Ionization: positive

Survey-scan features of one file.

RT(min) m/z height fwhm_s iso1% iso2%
15.21 612.522 9.1e0 6 - -
15.22 146.984 3.1e1 13 - -
15.22 467.279 2.5e1 5 - -
15.22 484.496 2.2e1 5 - -
15.22 567.569 2.0e1 11 - -
15.22 577.552 1.8e1 9 - -
15.22 597.619 1.7e1 4 - -
15.22 113.520 1.2e1 3 - -
15.23 101.011 3.2e1 30 - -
15.23 520.491 3.0e1 8 - -
15.23 256.917 2.4e1 4 - -
15.23 156.995 2.3e1 16 - -
15.23 543.201 2.2e1 7 - -
15.23 369.303 1.9e1 4 - -
15.23 714.680 1.8e1 3 - -
15.23 537.515 1.5e1 5 - -
15.23 688.685 1.4e1 7 - -
15.23 680.678 1.4e1 6 - -
15.23 601.550 1.2e1 5 - -
15.23 684.625 1.1e1 6 - -
15.23 583.593 1.0e1 3 - -
15.24 510.502 4.0e1 7 - -
15.24 314.277 2.3e1 6 - -
15.24 124.965 1.7e1 4 - -
15.25 245.886 4.8e1 10 - -
15.25 594.595 3.2e1 11 - -
15.25 664.668 2.7e1 4 - -
15.25 644.610 2.2e1 6 - -
15.25 563.535 2.2e1 8 - -
15.25 591.257 2.1e1 4 - -
15.25 678.692 2.1e1 8 - -
15.25 676.675 1.7e1 6 - -
15.25 443.327 1.3e1 7 - -
15.25 246.882 1.1e1 6 - -
15.25 161.974 1.0e1 6 - -
15.25 144.986 5.0e1 14 - -
15.25 101.509 4.3e1 31 - -
15.25 548.519 3.8e1 20 - -
15.25 632.615 2.6e1 10 - -
15.25 603.561 2.4e1 5 - -
15.25 624.642 2.4e1 4 - -
15.25 646.630 2.2e1 5 - -
15.25 652.663 2.1e1 3 - -
15.25 427.299 1.7e1 3 - -
15.25 541.550 1.4e1 8 - -
15.25 101.967 1.4e1 16 - -
15.25 464.429 9.1e0 5 - -
15.26 145.959 4.9e1 29 - -
15.26 608.621 3.5e1 8 - -
15.26 634.628 3.2e1 5 64 -
15.26 579.574 2.1e1 7 - -
15.26 586.544 2.1e1 8 - -
15.26 509.492 2.0e1 7 - -
15.26 650.650 1.9e1 3 - -
15.26 523.505 1.9e1 6 - -
15.26 661.665 1.6e1 4 - -
15.26 518.478 1.5e1 3 - -
15.27 542.215 1.8e1 6 - -
15.27 642.605 1.7e1 5 - -
15.27 313.910 1.7e1 7 - -
15.27 553.556 1.6e1 4 - -
15.27 399.314 1.5e1 6 - -
15.27 113.517 1.5e1 10 - -
15.28 284.916 4.3e1 19 - -
15.28 576.550 3.6e1 10 - -
15.28 453.787 3.3e1 18 - -
15.28 628.572 2.5e1 6 - -
15.28 494.808 2.1e1 11 - -
15.28 514.539 1.4e1 3 - -
15.28 111.282 1.1e1 4 - -
15.28 590.228 1.0e1 7 - -
15.29 593.576 1.9e1 8 - -
15.29 715.196 1.8e1 4 - -
15.29 631.592 1.7e1 6 - -
15.29 112.086 1.4e1 5 - -
15.29 102.094 1.3e1 7 - -
15.29 746.547 1.0e1 4 - -
15.30 144.984 4.9e1 7 - -
15.30 141.961 4.3e1 11 - -
15.30 508.492 3.5e1 15 - -
15.30 114.017 3.2e1 13 - -
15.30 607.601 2.3e1 5 - -
15.30 601.559 1.8e1 6 - -
15.30 528.539 1.4e1 5 - -
15.30 689.687 1.1e1 6 - -
15.30 109.521 1.0e1 8 - -
15.31 566.563 4.4e1 19 - -
15.31 338.345 2.6e1 9 - -
15.31 579.564 2.2e1 6 - -
15.31 605.585 2.1e1 14 - -
15.31 561.523 2.0e1 5 - -
15.31 125.977 9.1e0 3 - -
15.31 610.630 3.4e1 8 - -
15.31 574.539 3.1e1 2 - -
15.31 546.501 2.2e1 4 - -
15.31 537.523 2.1e1 3 - -
15.31 656.635 1.7e1 3 - -
15.31 600.560 1.7e1 4 - -
15.31 136.023 1.6e1 9 - -
15.31 599.548 1.2e1 5 - -
15.32 165.997 3.8e1 6 - -
15.32 582.590 3.0e1 7 - -
15.32 629.587 1.8e1 8 - -
15.33 223.991 4.7e1 11 - -
15.33 526.534 3.4e1 13 - -
15.33 142.996 3.2e1 6 - -
15.33 568.579 2.7e1 7 - -
15.33 618.590 2.6e1 3 - -
15.33 494.476 2.4e1 9 46 -
15.33 167.987 1.5e1 6 - -
15.34 548.524 3.6e1 9 - -
15.34 441.330 2.9e1 4 - -
15.34 633.419 2.6e1 3 - -
15.34 484.486 1.9e1 4 - -
15.34 927.265 1.7e1 6 - -
15.34 499.517 1.1e1 5 - -
15.35 110.020 3.9e1 41 - -
15.35 617.427 3.7e1 2 47 -
15.35 286.912 2.9e1 9 - -
15.35 546.488 2.7e1 5 - -
15.35 599.412 2.2e1 3 - -
15.35 535.506 1.9e1 2 - -
15.35 587.542 1.8e1 4 - -
15.35 523.498 1.5e1 3 - -
15.35 663.652 1.4e1 4 - -
15.35 183.962 1.2e1 6 - -
15.35 440.364 8.9e0 4 - -
15.36 646.621 2.7e1 6 - -
15.36 494.818 2.0e1 8 - -
15.36 102.131 1.4e1 6 - -
15.36 317.211 9.1e0 3 - -
15.36 552.551 4.7e1 7 - -
15.36 565.548 2.5e1 3 - -
15.36 468.450 2.3e1 6 - -
15.36 644.600 2.2e1 3 - -
15.36 556.572 1.5e1 7 - -
15.36 635.630 1.5e1 3 - -
15.37 622.627 3.9e1 14 - -
15.37 524.513 3.7e1 5 - -
15.37 616.577 2.9e1 4 - -
15.37 563.546 1.9e1 4 - -
15.37 555.566 1.5e1 8 - -
15.38 538.539 4.4e1 16 - -
15.38 540.553 3.5e1 11 - -
15.38 648.649 3.3e1 12 - -
15.38 549.517 2.3e1 10 - -
15.38 525.521 2.2e1 18 - -
15.38 571.499 1.8e1 5 - -
15.38 570.597 1.5e1 5 - -
15.38 456.459 1.1e1 5 - -
15.38 515.396 9.6e0 5 - -
15.38 871.545 9.6e0 4 - -
15.39 520.494 2.6e1 9 - -
15.39 579.577 2.0e1 5 - -
15.39 518.480 1.8e1 7 - -
15.39 485.301 1.7e1 4 - -
15.39 748.806 1.1e1 3 - -
15.40 145.962 4.4e1 4 - -
15.40 572.520 2.9e1 4 - -
15.40 607.596 2.8e1 6 - -
15.40 628.578 2.4e1 5 - -
15.40 686.654 2.0e1 3 - -
15.40 680.681 1.6e1 7 - -
15.41 692.694 2.6e1 6 - -
15.41 182.194 1.9e1 6 - -
15.41 795.568 1.2e1 8 - -
15.41 125.977 1.1e1 4 - -
15.41 730.710 8.3e0 6 - -
15.42 562.538 4.7e1 3 - -
15.42 506.476 2.6e1 6 46 -
15.42 609.614 2.6e1 7 - -
15.42 508.276 1.2e1 8 - -
15.42 172.990 9.1e0 4 - -
15.42 602.570 4.4e1 14 - -
15.42 590.574 3.9e1 7 - -
15.42 634.621 3.7e1 12 - -
15.42 618.599 3.2e1 5 - -
15.42 539.535 2.7e1 7 - -
15.42 660.649 2.5e1 7 - -
15.42 523.507 2.1e1 4 - -
15.42 644.613 2.1e1 4 - -
15.42 555.573 1.6e1 4 - -
15.43 596.611 3.3e1 13 - -
15.43 616.587 2.5e1 5 - -
15.43 672.639 2.3e1 11 53 -
15.43 704.703 2.2e1 7 - -
15.43 927.247 1.7e1 5 - -
15.43 102.508 1.1e1 4 - -
15.44 520.485 2.7e1 13 - -
15.44 614.572 2.3e1 8 - -
15.44 498.502 2.3e1 3 - -
15.44 654.611 2.1e1 4 - -
15.44 584.501 1.9e1 5 - -
15.44 556.474 1.6e1 3 - -
15.44 314.276 1.5e1 8 - -
15.44 611.637 1.4e1 4 - -
15.44 613.567 1.3e1 4 - -
15.44 406.346 9.1e0 5 - -
15.45 526.536 2.8e1 6 - -
15.45 628.570 2.6e1 4 - -
15.45 615.563 1.5e1 6 - -
15.45 799.555 1.4e1 5 - -
15.45 217.109 1.3e1 6 - -
15.45 466.413 1.2e1 2 - -
15.45 689.672 1.1e1 5 - -
15.45 485.482 9.1e0 6 - -
15.46 574.535 3.7e1 3 - -
15.46 646.633 3.5e1 7 45 -
15.46 338.340 3.1e1 9 - -
15.46 558.507 2.3e1 8 - -
15.46 371.291 1.1e1 5 - -
15.46 641.563 9.1e0 4 - -
15.47 620.614 4.4e1 5 - -
15.47 510.510 3.4e1 6 51 -
15.47 551.545 3.2e1 9 - -
15.47 563.537 2.6e1 7 - -
15.47 103.959 1.9e1 18 - -
15.47 185.992 1.3e1 3 - -
15.47 385.303 1.2e1 5 - -
15.47 522.500 4.0e1 7 - -
15.47 453.785 2.7e1 3 - -
15.47 525.514 1.7e1 5 - -
15.47 480.445 1.7e1 4 - -
15.47 521.479 1.5e1 4 - -
15.47 124.967 1.0e1 9 - -
15.48 538.531 5.1e1 14 - -
15.48 568.586 3.1e1 3 - -
15.48 567.563 3.0e1 11 - -
15.48 138.979 2.7e1 5 - -
15.48 546.506 2.7e1 14 - -
15.48 682.634 2.0e1 7 - -
15.48 100.958 1.5e1 6 - -
15.48 571.488 1.3e1 4 - -
15.48 102.092 1.2e1 9 - -
15.48 486.500 1.1e1 11 - -
15.49 548.516 3.9e1 8 - -
15.49 546.495 2.7e1 6 - -
15.49 672.650 2.6e1 11 - -
15.49 541.550 2.0e1 4 - -
15.49 716.712 1.9e1 5 - -
15.49 137.968 1.7e1 8 - -
15.49 514.532 1.5e1 7 - -
15.49 131.532 1.0e1 4 - -
15.50 596.619 4.1e1 4 - -
15.50 165.995 3.2e1 8 - -
15.50 482.464 2.7e1 3 - -
15.50 553.565 2.6e1 3 - -
15.50 532.493 2.5e1 5 - -
15.50 656.621 2.1e1 7 48 -
15.50 589.557 2.1e1 7 - -
15.50 570.595 1.8e1 5 - -
15.50 518.472 1.5e1 9 - -
15.50 470.482 1.4e1 6 - -
15.51 560.526 2.9e1 10 - -
15.51 138.983 2.8e1 11 - -
15.51 605.579 2.4e1 3 - -
15.51 385.291 1.7e1 5 - -
15.52 182.970 5.1e1 8 - -
15.52 592.581 4.6e1 10 - -
15.52 632.609 3.3e1 14 - -
15.52 609.620 2.8e1 4 - -
15.52 494.470 2.2e1 3 - -
15.52 541.562 1.8e1 4 - -
15.52 702.704 1.3e1 3 - -
15.52 224.991 1.1e1 6 - -
15.53 566.564 4.9e1 9 - -
15.53 586.529 2.3e1 4 - -
15.53 535.501 1.9e1 4 - -
15.53 102.128 1.7e1 6 - -
15.53 156.996 1.6e1 12 - -
15.53 601.549 1.6e1 5 - -
15.53 544.479 1.5e1 7 - -
15.53 703.690 1.4e1 7 - -
15.53 401.289 1.4e1 3 - -
15.53 149.025 1.0e1 4 - -
15.53 650.660 3.8e1 8 - -
15.53 646.628 3.1e1 2 - -
15.53 496.481 2.8e1 6 - -
15.53 591.573 2.7e1 6 - -
15.53 492.467 1.7e1 5 - -
15.53 531.480 1.2e1 5 - -
15.53 669.610 9.1e0 5 - -
15.54 594.587 5.0e1 9 - -
15.54 562.531 4.3e1 4 - -
15.54 141.961 3.8e1 6 - -
15.54 510.502 3.6e1 6 - -
15.54 284.915 3.2e1 3 - -
15.54 635.634 2.6e1 4 - -
15.54 556.578 1.6e1 5 - -
15.55 580.572 4.8e1 7 - -
15.55 525.523 3.2e1 4 - -
15.55 142.991 3.0e1 8 - -
15.55 607.590 2.9e1 5 - -
15.55 241.894 1.8e1 7 - -
15.55 499.497 1.3e1 3 - -
15.56 245.886 3.5e1 10 - -
15.56 572.516 2.6e1 6 - -
15.56 357.274 1.8e1 5 - -
15.56 480.464 1.7e1 3 - -
15.56 147.948 1.0e1 5 - -
15.57 522.504 4.5e1 25 - -
15.57 604.587 4.3e1 5 62 -
15.57 593.586 3.4e1 6 - -
15.57 636.635 3.4e1 4 - -
15.57 468.457 1.6e1 5 - -
15.58 534.505 4.3e1 41 - -
15.58 142.996 3.7e1 11 - -
15.58 676.674 2.9e1 4 - -
15.58 182.194 2.7e1 10 - -
15.58 691.692 1.9e1 4 - -
15.58 706.719 1.4e1 7 - -
15.58 928.251 1.2e1 4 - -
15.58 562.538 4.8e1 4 - -
15.58 146.983 3.3e1 16 - -
15.58 589.541 2.1e1 3 - -
15.58 112.086 2.1e1 7 - -
15.58 700.663 1.9e1 8 - -
15.58 659.626 1.9e1 4 - -
15.58 117.964 1.6e1 6 - -
15.58 335.284 1.0e1 4 - -
15.59 520.493 2.4e1 3 - -
15.59 715.205 1.7e1 6 - -
15.59 101.966 1.0e1 3 - -
15.60 620.607 4.7e1 12 - -
15.60 600.426 3.9e1 4 - -
15.60 595.596 3.8e1 14 - -
15.60 624.649 3.6e1 12 - -
15.60 638.654 3.4e1 7 - -
15.60 600.549 2.8e1 8 - -
15.60 656.623 2.7e1 6 - -
15.60 642.596 2.6e1 7 59 -
15.60 494.465 2.2e1 2 - -
15.60 480.448 2.1e1 4 - -
15.60 514.539 1.9e1 10 - -
15.60 661.634 1.9e1 7 - -
15.61 600.413 4.0e1 4 - -
15.61 617.423 3.5e1 5 - -
15.61 498.503 3.4e1 4 - -
15.61 510.511 2.8e1 3 - -
15.61 549.521 2.2e1 2 - -
15.61 656.600 2.1e1 4 - -
15.61 702.681 2.1e1 5 - -
15.61 603.555 2.1e1 4 - -
15.62 622.628 4.2e1 10 55 -
15.62 539.545 3.0e1 8 - -
15.62 680.706 1.9e1 3 - -
15.62 512.406 1.2e1 5 - -
15.62 454.454 1.1e1 4 - -
15.63 614.564 3.4e1 4 - -
15.63 605.576 3.1e1 4 - -
15.63 637.636 2.8e1 5 - -
15.63 609.614 2.6e1 8 - -
15.63 541.552 2.3e1 7 - -
15.63 513.526 1.6e1 12 - -
15.63 136.024 1.6e1 11 - -
15.63 445.329 1.3e1 6 - -
15.64 568.577 4.3e1 7 - -
15.64 583.594 2.4e1 7 - -
15.64 573.513 1.9e1 6 - -
15.64 540.561 4.2e1 4 - -
15.64 662.656 4.1e1 5 - -
15.64 522.512 3.3e1 4 - -
15.64 660.647 3.2e1 11 - -
15.64 672.635 2.4e1 5 - -
15.64 686.654 2.3e1 7 - -
15.64 453.785 1.7e1 4 - -
15.64 380.337 1.5e1 6 - -
15.64 113.519 1.1e1 6 - -
15.64 335.278 9.1e0 8 - -
15.65 540.547 5.0e1 10 - -
15.65 537.515 2.9e1 10 - -
15.65 509.487 2.2e1 16 - -
15.65 687.646 1.4e1 4 - -
15.65 113.966 1.3e1 12 - -
15.66 664.665 3.3e1 3 - -
15.66 591.561 3.2e1 8 - -
15.66 551.529 3.0e1 6 - -
15.66 619.594 2.7e1 12 - -
15.66 401.291 2.4e1 5 - -
15.66 649.644 2.3e1 6 - -
15.66 680.697 2.2e1 5 - -
15.66 653.674 2.1e1 3 - -
15.66 443.343 1.7e1 4 - -
15.66 490.436 1.1e1 4 - -
15.66 708.739 1.1e1 6 - -
15.67 581.583 3.3e1 2 - -
15.67 537.522 2.6e1 22 - -
15.67 663.668 2.4e1 10 - -
15.67 677.668 1.8e1 4 - -
15.67 114.018 1.6e1 8 - -
15.68 186.983 4.5e1 6 - -
15.68 602.571 4.2e1 6 - -
15.68 526.536 3.7e1 10 - -
15.68 579.574 3.0e1 6 - -
15.68 413.277 2.2e1 5 - -
15.68 506.470 1.8e1 6 - -
15.68 706.731 1.4e1 5 - -
15.68 241.885 1.1e1 4 - -
15.69 604.585 4.7e1 5 - -
15.69 646.622 4.2e1 11 - -
